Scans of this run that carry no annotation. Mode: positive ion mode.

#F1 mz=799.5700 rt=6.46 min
245.151:13 247.167:14 353.244:13 355.261:100 356.266:18 371.255:17 372.257:14 373.269:57 374.273:18 389.269:11

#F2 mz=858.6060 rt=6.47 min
339.266:8 355.263:6 414.298:65 415.298:23 432.310:13 447.270:100 448.273:33 449.276:6 855.526:11 856.534:6

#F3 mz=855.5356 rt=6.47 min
339.266:5 414.299:28 415.305:6 432.308:6 447.269:100 448.274:30 449.277:5 855.526:19

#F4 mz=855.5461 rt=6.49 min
102.066:6 414.295:18 432.310:5 447.269:100 448.270:28 449.268:6 465.244:5 483.256:5

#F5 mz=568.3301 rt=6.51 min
133.087:58 355.263:100 393.280:91 394.284:53 496.288:55 514.295:74 516.313:98 534.320:49 535.333:41 568.332:66

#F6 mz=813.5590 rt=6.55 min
245.155:10 271.172:17 335.240:27 353.251:100 354.254:23 355.263:9 371.261:45 372.264:11 389.272:45 390.275:10

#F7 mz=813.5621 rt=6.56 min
245.156:11 271.172:19 335.240:30 353.252:100 354.254:25 355.263:8 371.262:47 372.265:11 389.273:40 390.276:11

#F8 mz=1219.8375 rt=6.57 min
271.172:6 335.240:15 353.252:91 354.254:23 371.262:44 372.265:11 389.273:100 390.276:25 813.561:23 814.563:11

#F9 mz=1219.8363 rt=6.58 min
335.240:15 353.251:92 354.254:25 371.262:45 372.265:11 389.273:100 390.276:24 407.283:8 813.559:17 814.563:12

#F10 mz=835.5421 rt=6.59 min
353.250:6 426.257:4 429.266:100 430.269:25 431.273:5 447.276:18 448.278:5

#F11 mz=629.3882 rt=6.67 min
281.224:20 307.241:49 325.252:100 326.257:32 343.263:57 344.264:16 353.245:16 363.306:23 381.314:25 399.323:16

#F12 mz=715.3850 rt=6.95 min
105.066:24 110.071:28 124.078:36 146.092:30 177.108:29 216.097:100 252.132:23 299.135:21 329.182:28 499.197:23

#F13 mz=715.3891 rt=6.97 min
105.064:17 110.070:17 129.101:19 133.088:17 187.140:17 216.098:100 239.115:17 267.102:16 299.144:17 329.179:27

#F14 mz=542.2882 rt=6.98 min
162.112:100 163.114:11 339.175:6 381.182:6 483.215:10 484.215:7

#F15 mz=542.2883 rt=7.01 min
162.112:100 163.115:12 339.173:4 483.211:11 484.219:4

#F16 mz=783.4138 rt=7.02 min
133.086:15 173.130:15 177.111:17 341.241:14 343.263:14 353.248:12 357.279:14 371.278:13 493.150:13 783.410:100

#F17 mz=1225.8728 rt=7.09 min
355.265:85 356.267:37 373.277:100 374.278:67 391.284:17 799.572:16 800.575:8 817.585:36 818.587:27 819.588:8

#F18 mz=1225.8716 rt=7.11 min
355.265:79 356.267:29 373.276:100 374.277:50 375.279:6 391.284:12 799.571:11 817.585:34 818.587:20 819.588:6

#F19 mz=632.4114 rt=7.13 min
245.152:7 355.262:100 356.265:31 373.272:17 429.229:7 447.241:45 448.244:10 465.252:43 466.254:12 483.260:8

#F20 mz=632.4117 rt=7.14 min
355.263:100 356.265:29 357.270:8 373.273:12 429.231:6 447.241:34 448.244:11 465.251:44 466.257:10 483.260:6

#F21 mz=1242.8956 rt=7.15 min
355.263:43 356.265:14 373.274:100 374.276:24 391.283:12 426.321:84 427.324:26 431.276:21 817.581:36 818.585:18

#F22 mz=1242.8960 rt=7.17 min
355.263:41 356.266:13 373.273:100 374.277:26 391.283:13 426.321:95 427.324:24 431.276:25 817.582:34 818.587:20

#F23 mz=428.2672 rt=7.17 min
145.100:8 199.148:11 213.162:9 245.153:9 254.201:8 273.184:8 355.263:100 356.265:36 393.208:7 411.219:21

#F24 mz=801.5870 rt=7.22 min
337.251:4 355.263:100 356.266:22 357.270:4 373.273:40 374.276:8

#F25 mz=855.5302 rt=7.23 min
355.260:20 373.271:9 414.300:100 415.300:16 432.309:56 433.310:9 447.249:61 448.253:17 465.251:9 855.533:23

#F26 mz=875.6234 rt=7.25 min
355.262:37 373.273:35 381.316:10 399.323:11 413.304:100 414.305:35 417.335:12 431.314:58 432.316:19 433.319:9

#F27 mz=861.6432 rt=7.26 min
355.262:23 373.273:19 381.314:38 399.324:42 400.327:14 414.300:100 415.303:44 417.335:28 432.311:34 433.312:15

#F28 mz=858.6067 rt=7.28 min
343.262:11 355.262:29 373.273:20 381.313:28 399.325:27 414.299:100 415.302:19 417.335:14 432.309:43 447.248:27

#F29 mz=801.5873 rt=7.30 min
337.252:4 355.263:100 356.266:23 373.274:39 374.276:9

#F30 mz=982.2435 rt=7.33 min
339.268:12 357.282:100 357.898:4 358.283:66 359.285:7 375.289:15

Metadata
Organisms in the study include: Homo sapiens, Rattus norvegicus
Mass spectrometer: maXis
Preparation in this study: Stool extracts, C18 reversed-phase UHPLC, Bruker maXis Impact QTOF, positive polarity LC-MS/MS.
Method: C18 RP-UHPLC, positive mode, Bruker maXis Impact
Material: stool
Dataset: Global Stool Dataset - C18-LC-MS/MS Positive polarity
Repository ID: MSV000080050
